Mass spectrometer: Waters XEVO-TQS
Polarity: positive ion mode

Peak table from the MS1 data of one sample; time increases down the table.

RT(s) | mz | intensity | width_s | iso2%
354 | 391.360 | 3.4e6 | 6 | -
354 | 391.104 | 3.4e6 | 15 | -
354 | 390.912 | 3.1e6 | 12 | -
354 | 391.168 | 2.8e6 | 18 | -
354 | 57.666 | 2.2e6 | 7 | -
355 | 390.656 | 4.3e6 | 31 | -
355 | 391.040 | 3.6e6 | 14 | -
355 | 109.286 | 3.4e6 | 6 | -
355 | 112.360 | 3.3e6 | 14 | -
355 | 390.784 | 3.3e6 | 23 | -
355 | 284.301 | 3.3e6 | 48 | -
355 | 118.700 | 3.0e6 | 22 | -
355 | 148.671 | 2.8e6 | 5 | -
355 | 390.976 | 2.8e6 | 17 | -
355 | 110.823 | 2.3e6 | 9 | -
356 | 280.075 | 4.3e6 | 61 | -
356 | 280.203 | 4.1e6 | 19 | -
356 | 137.400 | 3.8e6 | 25 | -
356 | 139.449 | 3.2e6 | 22 | -
356 | 148.735 | 3.0e6 | 7 | -
356 | 325.025 | 3.0e6 | 12 | -
356 | 96.733 | 2.9e6 | 9 | -
356 | 167.243 | 2.6e6 | 11 | -
356 | 134.774 | 2.4e6 | 11 | -
357 | 280.010 | 3.3e6 | 45 | -
357 | 69.899 | 2.5e6 | 8 | -
357 | 69.835 | 2.3e6 | 10 | -
358 | 167.179 | 3.0e6 | 8 | -
358 | 219.113 | 2.6e6 | 19 | -
359 | 283.788 | 3.6e6 | 11 | -
359 | 135.479 | 2.7e6 | 28 | -
360 | 174.799 | 4.1e6 | 26 | -
360 | 284.173 | 3.8e6 | 64 | -
360 | 137.464 | 3.4e6 | 10 | -
360 | 118.572 | 3.2e6 | 18 | -
360 | 324.961 | 3.0e6 | 15 | -
360 | 391.296 | 2.9e6 | 13 | -
360 | 167.115 | 2.8e6 | 8 | -
360 | 135.287 | 2.6e6 | 8 | -
360 | 142.972 | 2.6e6 | 15 | -
